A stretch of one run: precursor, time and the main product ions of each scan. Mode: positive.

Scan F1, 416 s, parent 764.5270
M/Z,I
764.525,999
745.179,354
744.843,313
745.510,211
761.763,117
745.845,99
761.515,87
762.012,70
762.264,63
761.267,54
762.510,43
750.756,37
762.748,35
751.011,32
761.018,29
685.440,22
750.506,22
750.001,22
746.185,19
525.350,18
725.229,17
380.241,16

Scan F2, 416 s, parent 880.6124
M/Z,I
880.612,999
878.593,35
878.097,32
876.939,30
856.909,29
861.580,25
764.185,24
878.357,24
877.596,24
861.264,24
878.862,24
877.361,23
331.202,21
823.796,21
371.238,21
496.829,20
861.934,19
409.260,19
877.844,18
866.097,18
438.281,17
840.586,17

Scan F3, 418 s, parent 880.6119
M/Z,I
880.612,999
878.342,36
878.093,27
877.266,27
876.596,25
877.838,24
525.345,23
860.834,23
612.414,23
849.574,21
876.941,20
877.107,20
860.330,19
764.526,18
856.911,18
745.182,17
835.310,17
861.923,17
389.256,17
496.329,16
878.591,16
840.333,16

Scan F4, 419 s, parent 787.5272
M/Z,I
764.524,999
764.191,971
764.861,628
783.875,618
784.206,546
765.192,422
787.533,223
744.847,216
745.179,206
763.859,198
784.538,198
765.524,189
784.878,163
745.510,146
750.749,138
783.545,135
745.847,124
763.520,115
785.541,97
783.779,80
750.996,71
776.271,70

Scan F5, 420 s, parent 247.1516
M/Z,I
124.061,999
148.064,232
165.093,105
125.065,101
107.032,87
184.865,35
80.918,34

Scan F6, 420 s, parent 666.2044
M/Z,I
666.203,999
519.259,358
551.331,262
214.950,220
495.262,216
228.966,141
496.265,139
663.459,130
240.956,97
664.444,80
608.390,80
380.239,77
254.973,77
311.283,74
520.249,73
552.340,72
90.947,71
195.067,69
587.549,66
439.203,63
663.345,62
184.870,61

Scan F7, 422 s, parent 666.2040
M/Z,I
666.197,999
519.257,480
214.950,254
495.259,238
228.966,199
607.382,169
551.330,157
200.934,120
664.452,119
240.949,115
184.867,113
663.439,111
409.261,101
496.822,95
496.264,81
266.876,72
520.266,68
439.198,67
608.389,65
663.199,64
663.561,64

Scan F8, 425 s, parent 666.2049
M/Z,I
666.202,999
519.262,157
551.327,127
228.965,123
520.262,122
214.951,106
663.451,90
663.193,89
664.450,66
496.325,58
587.551,58
495.267,56
607.418,55
438.279,53
389.237,49
378.970,48
552.331,46
240.953,44
467.294,41
172.959,40
229.140,40
346.785,39

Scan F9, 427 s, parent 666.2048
M/Z,I
666.202,999
519.257,258
228.967,203
495.263,152
551.324,135
663.459,132
214.951,127
520.255,116
552.332,93
608.395,85
554.365,78
607.386,77
186.973,69
158.941,68
240.950,64
438.287,64
664.455,64
254.964,57
663.363,53
587.548,51
242.829,51
553.327,51

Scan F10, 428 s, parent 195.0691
M/Z,I
138.042,999
195.068,190
110.043,172
123.017,110
109.011,71
139.046,63
98.030,22
83.030,21

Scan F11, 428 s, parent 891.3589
M/Z,I
891.359,999
415.136,54
499.194,20
888.602,18
854.833,14
889.105,13
889.604,13
416.138,12
889.844,12
764.870,11
875.092,11
866.600,10
855.597,10
847.240,9
840.325,9
846.924,8
853.585,8
228.969,8
500.200,8
874.829,8
888.858,7
849.320,7

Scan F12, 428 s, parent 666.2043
M/Z,I
666.201,999
519.256,275
495.261,192
214.949,172
663.453,143
526.349,109
104.965,106
254.968,95
662.947,87
172.958,85
240.950,73
186.977,71
188.949,64
552.327,64
587.548,59
232.919,57
551.334,57
609.379,57
380.239,57
607.383,57
228.964,54
200.932,52

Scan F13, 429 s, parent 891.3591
M/Z,I
891.360,999
415.136,40
499.193,11
416.140,10
889.347,10
889.611,9
854.594,8
855.096,7
889.095,7
852.824,7
847.245,6
847.580,5
866.579,5
854.845,5
849.807,5

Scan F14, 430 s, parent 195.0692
M/Z,I
138.042,999
195.069,329
110.044,293
123.019,121
83.029,108
139.048,50
109.012,38
98.031,33

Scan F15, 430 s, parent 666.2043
M/Z,I
666.205,999
519.259,374
214.950,283
551.330,173
495.263,165
663.460,96
496.272,89
254.970,88
172.961,82
228.965,71
583.385,68
184.880,65
268.987,65
240.950,63
663.432,61
496.314,59
435.270,58
612.401,58
662.798,57
380.240,57
439.202,55
664.470,55

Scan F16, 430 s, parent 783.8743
M/Z,I
764.527,999
764.191,965
783.874,935
764.859,467
765.193,218
765.524,107
763.863,103
765.268,88
765.012,67
739.741,63
750.503,59
739.009,58
782.182,51
739.504,49
780.523,48
751.260,47
780.281,47
739.253,46
781.501,46
765.771,39
751.004,38
763.519,38

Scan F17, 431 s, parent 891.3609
M/Z,I
891.360,999
415.137,54
416.141,11
499.200,11
889.348,10
855.090,9
889.602,9
889.106,8
855.351,8
888.604,8
854.836,7
764.866,7
888.857,7
764.521,6
849.582,5
849.826,5
889.839,5
854.594,5

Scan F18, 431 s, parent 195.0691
M/Z,I
138.042,999
110.044,217
195.068,191
123.016,130
83.029,90
154.052,37
72.048,24
109.012,24
139.046,24

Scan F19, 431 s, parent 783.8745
M/Z,I
764.529,999
783.875,990
764.192,838
764.861,563
765.197,392
765.530,188
782.193,107
781.192,85
765.260,74
780.522,69
750.755,67
765.012,63
765.755,58
763.518,58
769.929,55
765.865,54
781.534,54
740.245,52
780.215,51
779.874,50
780.033,45
739.999,44

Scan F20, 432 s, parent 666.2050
M/Z,I
666.201,999
519.258,228
228.967,172
214.951,146
495.265,142
587.551,139
663.452,92
551.321,88
186.977,71
496.320,67
663.189,67
409.266,54
240.950,53
254.969,51
409.220,49
104.962,49
607.382,49
268.984,46
662.949,46
664.690,44

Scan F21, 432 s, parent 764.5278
M/Z,I
764.527,999
761.269,50
761.513,43
745.180,37
744.841,36
761.016,32
762.019,26
745.512,23
761.767,23
745.844,16
467.306,14
685.436,13
762.252,13
762.515,12
496.322,12
750.260,12
525.851,12
525.347,12
447.291,11
749.764,10
762.999,10
438.283,9

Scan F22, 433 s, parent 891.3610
M/Z,I
891.360,999
415.139,65
889.601,19
855.339,14
855.098,13
764.854,12
888.848,12
499.205,11
849.569,11
812.548,11
854.848,10
764.528,9
846.917,9
888.115,8
888.599,8
889.356,8
855.584,8
866.604,8
889.107,8
849.330,8
845.084,7
850.075,7

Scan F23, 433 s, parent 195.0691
M/Z,I
138.042,999
110.044,233
195.068,199
123.016,164
109.011,83
139.044,49
70.033,42

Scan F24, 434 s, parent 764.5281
M/Z,I
764.527,999
761.514,37
745.178,35
761.019,33
744.842,33
761.768,30
761.261,26
762.022,24
745.512,20
750.753,18
750.511,18
762.258,17
685.432,13
554.371,12
496.325,11
728.497,11
751.004,10
750.258,10
175.111,10
750.013,9
724.250,9
447.287,9

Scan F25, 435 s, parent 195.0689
M/Z,I
138.042,999
195.068,332
110.043,186
123.017,143
83.031,41
139.044,31

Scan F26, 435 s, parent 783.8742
M/Z,I
764.528,999
783.876,917
764.192,845
764.861,525
781.188,243
782.191,240
765.194,238
765.526,151
765.770,65
739.998,52
739.501,50
739.750,47
765.269,44
765.014,43
780.524,38
763.511,37
763.857,37
765.889,36
738.756,36
764.772,36
758.317,35
739.251,34

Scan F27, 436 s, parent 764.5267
M/Z,I
764.526,999
761.516,43
761.270,37
745.180,28
744.845,27
761.764,27
761.018,23
745.517,15
762.269,15
750.506,13
750.758,13
496.322,11
724.503,11
438.285,10
685.436,10
724.740,9
409.260,9
228.967,9
686.438,9
745.850,9
750.264,9
737.503,8

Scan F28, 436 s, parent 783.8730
M/Z,I
783.872,999
764.526,886
764.191,763
764.862,431
765.197,274
781.190,170
782.187,165
765.522,155
739.496,66
765.261,63
765.773,51
780.534,47
765.013,43
739.747,39
739.257,38
765.860,38
766.014,36
763.850,35
780.273,35
750.749,34
780.213,34
780.016,34

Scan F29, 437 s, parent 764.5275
M/Z,I
764.527,999
761.267,43
761.519,32
761.766,23
744.840,16
745.513,15
761.018,15
745.182,14
685.436,13
447.288,12
750.252,11
750.502,11
762.271,11
467.302,10
762.017,10
525.347,9
750.009,9
762.505,9
750.760,8
409.259,8
496.327,7
554.369,7

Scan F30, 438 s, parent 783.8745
M/Z,I
783.873,999
764.191,869
764.525,784
764.858,427
765.193,274
765.522,141
781.185,129
782.191,104
765.268,85
765.017,57
739.999,50
739.496,41
739.748,38
765.863,35
780.518,35
740.253,35
780.211,35
779.871,35
781.529,34
780.275,32
780.029,32
763.855,29

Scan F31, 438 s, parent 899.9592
M/Z,I
899.959,999
880.613,825
880.946,621
880.275,569
881.282,291
895.944,117
896.278,113
855.094,105
896.609,98
881.606,91
764.526,82
881.950,73
896.953,66
854.857,63
855.345,63
854.594,59
855.588,58
846.910,56
612.906,53
865.590,52
764.192,51
847.247,49

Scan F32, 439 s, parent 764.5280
M/Z,I
764.528,999
761.265,41
761.516,28
761.770,24
761.017,23
117.064,16
186.104,15
744.843,14
762.014,13
685.441,12
389.246,12
745.511,12
750.754,12
750.509,11
554.873,10
728.493,10
724.500,9
467.306,9
728.993,9
438.282,8
750.019,8
102.100,8

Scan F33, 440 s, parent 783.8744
M/Z,I
783.874,999
764.528,893
764.193,809
764.860,494
765.196,298
765.521,181
765.270,74
765.012,72
765.773,56
739.753,55
739.995,54
780.280,37
781.529,37
739.252,35
780.023,34
739.509,33
781.335,32
763.859,30
780.521,30
739.002,29
780.207,29
781.195,27

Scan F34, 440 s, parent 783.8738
M/Z,I
783.873,999
764.525,860
764.193,788
764.861,509
765.193,286
765.527,184
765.765,70
765.263,57
739.256,56
781.530,52
765.006,49
739.496,48
765.863,47
743.006,42
739.750,40
780.280,40
780.523,37
780.211,36
781.196,35
740.008,34
781.005,32
764.269,30

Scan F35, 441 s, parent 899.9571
M/Z,I
899.959,999
880.610,824
880.278,606
880.945,604
881.281,316
896.282,155
895.947,151
881.613,145
855.099,128
854.595,104
854.846,92
764.860,71
855.347,70
764.523,66
764.198,60
840.338,58
554.363,54
847.250,47
842.578,46
846.914,46
896.945,46
896.614,45

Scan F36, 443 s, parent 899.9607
M/Z,I
899.958,999
880.612,642
880.279,537
880.946,423
881.282,336
881.610,158
854.839,93
896.287,86
855.098,84
855.348,79
895.944,76
854.585,61
855.591,56
764.523,51
840.336,48
764.860,47
783.542,47
881.943,44
838.570,44
765.198,42
896.613,41
783.881,39

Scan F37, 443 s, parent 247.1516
M/Z,I
124.061,999
148.064,245
165.091,141
107.033,115
125.064,91
189.097,50
83.028,40
184.867,36

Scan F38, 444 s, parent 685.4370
M/Z,I
685.436,999
666.457,24
665.957,20
519.259,16
64.944,12
666.209,12
176.045,10
214.949,10
268.986,9
172.959,8
683.429,7
240.953,7
104.965,7
123.020,7
230.920,7
90.946,6
226.935,5

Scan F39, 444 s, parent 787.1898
M/Z,I
783.874,999
784.209,821
783.539,776
764.528,702
764.192,511
764.860,478
784.544,329
765.196,233
784.878,127
765.527,103
783.202,53
785.214,50
765.869,43
783.775,32
785.553,26
784.024,20
783.283,19
743.252,19
772.010,18
743.008,18
772.522,18
776.273,17

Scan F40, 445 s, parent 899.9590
M/Z,I
899.961,999
880.610,679
880.275,598
880.946,525
881.279,273
881.613,157
896.284,100
854.833,88
895.953,83
855.346,79
847.248,70
855.098,66
764.524,64
783.880,63
896.614,62
846.908,57
840.581,49
783.546,44
855.594,43
897.385,42
853.324,42
855.829,40

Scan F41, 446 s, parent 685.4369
M/Z,I
685.435,999
666.208,20
665.950,19
186.977,18
666.461,18
519.261,17
104.964,11
666.701,10
214.952,10
228.967,8
184.870,8
90.945,7
520.267,6
666.949,6
268.990,6
209.929,5
683.523,5

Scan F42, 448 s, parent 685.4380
M/Z,I
685.436,999
519.263,20
666.701,14
666.457,14
214.949,12
666.202,10
683.417,10
666.961,9
176.047,8
665.950,8
104.966,7
184.868,6
266.878,6
158.942,6
230.920,6
553.455,5
228.972,5
323.151,5

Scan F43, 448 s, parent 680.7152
M/Z,I
680.715,999
666.457,240
677.459,210
666.200,202
665.954,154
666.702,145
214.950,138
677.212,137
519.261,117
254.967,98
104.966,93
228.966,90
677.693,80
607.386,75
176.045,71
678.461,67
186.974,66
663.456,63
551.320,62
467.309,60
409.258,59
172.958,53

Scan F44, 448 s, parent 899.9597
M/Z,I
899.957,999
880.611,698
880.944,553
880.279,456
881.277,307
855.090,108
855.352,96
854.842,95
881.614,94
764.859,72
896.291,67
896.620,62
854.592,62
881.941,60
764.525,60
840.586,55
895.947,55
853.078,44
240.950,43
853.584,41
876.263,39
867.092,39

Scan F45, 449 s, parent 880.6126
M/Z,I
880.612,999
764.531,39
840.836,34
838.563,34
877.849,33
878.594,32
878.092,30
764.190,29
840.331,27
840.076,26
839.062,26
878.339,26
764.863,26
783.878,26
841.083,25
877.105,25
840.586,24
827.559,24
877.270,23
838.063,22
838.307,21
877.369,20

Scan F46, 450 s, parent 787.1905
M/Z,I
783.874,999
784.208,717
783.539,678
764.527,479
764.192,415
784.543,380
764.860,356
765.198,206
784.876,145
785.215,78
765.528,71
783.205,42
783.788,30
765.865,24
784.041,21
783.455,20
753.508,18
739.996,16
772.277,15
785.531,15
750.265,15
769.014,15

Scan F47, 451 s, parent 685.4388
M/Z,I
685.437,999
666.204,23
519.259,21
666.457,20
186.973,10
665.963,10
104.964,10
172.959,9
214.951,9
520.268,8
683.425,8
228.970,8
666.706,7
200.932,7
90.946,7

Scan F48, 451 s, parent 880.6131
M/Z,I
880.612,999
840.336,56
764.532,50
878.100,45
878.590,44
838.568,41
840.585,40
877.596,39
840.835,39
878.340,37
876.936,37
840.084,34
877.851,29
764.189,28
838.315,28
783.871,27
879.084,27
838.810,27
764.863,27
838.065,26
865.857,24
783.540,23

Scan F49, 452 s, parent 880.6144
M/Z,I
880.613,999
764.524,45
840.332,42
878.590,41
840.590,41
838.560,40
838.312,40
878.096,39
878.345,39
840.837,38
838.810,38
876.600,37
876.924,34
841.567,33
467.301,30
764.194,29
876.855,26
841.337,26
864.074,25
467.807,25
879.080,24
861.585,24

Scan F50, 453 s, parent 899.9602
M/Z,I
899.961,999
880.613,550
880.950,357
880.277,323
881.281,242
854.844,97
881.611,96
855.090,94
855.342,92
895.949,63
864.086,49
896.284,44
853.315,44
853.075,41
881.954,40
838.314,39
863.830,37
496.328,35
855.596,35
896.621,33
783.549,32
846.921,31

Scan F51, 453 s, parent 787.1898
M/Z,I
783.875,999
784.210,733
783.540,672
764.526,364
784.542,323
764.192,321
764.861,251
765.194,140
784.878,138
785.218,64
765.529,63
783.202,41
785.543,30
783.778,25
765.866,24
754.513,22
743.254,17
784.024,16
750.267,15
743.009,15
739.250,14
758.319,13

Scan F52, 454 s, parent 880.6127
M/Z,I
880.612,999
840.333,57
878.348,57
838.315,43
878.594,41
764.520,40
878.093,40
840.582,38
877.599,36
842.067,34
877.848,30
877.270,29
764.188,29
840.076,28
838.564,28
876.929,28
878.842,25
764.867,25
840.831,24
838.064,23
864.084,23
863.580,23

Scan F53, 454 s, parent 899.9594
M/Z,I
899.960,999
880.616,500
880.279,370
880.946,344
881.279,195
881.615,136
854.846,109
855.095,96
855.350,70
854.586,61
895.944,52
881.954,47
525.340,46
783.881,45
764.193,44
896.286,43
855.602,42
863.826,42
852.821,41
855.847,40
864.079,38
841.819,35

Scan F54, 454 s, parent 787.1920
M/Z,I
783.875,999
784.211,732
783.539,633
784.543,366
764.526,348
764.193,291
764.861,244
784.878,150
765.195,114
765.527,56
785.213,45
783.197,27
783.778,21
785.551,19
765.864,18
783.272,17
742.756,16
784.032,15
754.517,14
739.506,14
784.326,13
772.522,13

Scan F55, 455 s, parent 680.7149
M/Z,I
680.715,999
666.451,248
666.207,157
172.958,106
677.453,103
677.708,103
519.254,98
665.953,94
666.706,90
254.968,71
228.971,68
677.368,65
214.955,65
495.262,60
240.951,59
551.332,58
678.459,52
186.975,49
677.958,49
156.964,48
438.287,47
282.966,46

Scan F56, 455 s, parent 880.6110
M/Z,I
880.612,999
878.090,66
840.329,61
878.591,44
877.847,37
878.343,37
841.581,37
840.835,34
841.081,32
840.574,30
869.593,29
467.304,29
840.075,28
877.606,27
838.561,27
838.316,25
863.586,25
842.077,25
541.118,24
764.860,24
864.339,24
783.546,24

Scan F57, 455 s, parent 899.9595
M/Z,I
899.958,999
880.611,451
880.277,367
880.946,291
881.282,244
881.618,117
855.347,105
855.095,77
854.588,76
854.848,72
783.869,54
855.596,54
784.211,47
876.602,47
840.329,44
852.823,42
783.541,41
896.278,41
840.577,39
881.950,37
896.609,37
240.952,36

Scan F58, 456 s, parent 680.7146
M/Z,I
680.714,999
665.952,160
666.454,120
666.201,115
519.255,92
240.953,86
254.967,84
677.712,78
172.960,71
378.969,66
607.396,58
666.705,56
677.211,55
583.397,54
678.214,51
104.963,49
214.952,48
495.247,46
438.280,45
551.329,44
677.460,42
554.363,41

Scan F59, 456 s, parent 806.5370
M/Z,I
783.540,999
783.873,998
803.222,782
784.209,738
802.888,648
803.554,559
784.541,343
803.890,331
764.524,286
783.201,185
784.876,168
764.863,160
790.785,155
764.195,154
804.224,142
765.263,139
782.872,124
765.199,119
802.544,115
765.517,104
791.534,91
791.032,90

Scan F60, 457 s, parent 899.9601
M/Z,I
899.959,999
880.611,638
880.274,361
880.945,305
881.278,209
854.590,103
854.841,96
855.096,94
881.610,92
855.347,77
855.598,70
896.614,58
783.539,56
764.528,54
853.073,52
852.818,51
852.571,39
896.278,39
764.860,38
764.200,37
816.061,36
816.558,33

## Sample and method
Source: Paenibacillus
Mass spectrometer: impact HD
Time: 48 h
Material: bacterial culture extract
Medium: Nutrient Broth
Data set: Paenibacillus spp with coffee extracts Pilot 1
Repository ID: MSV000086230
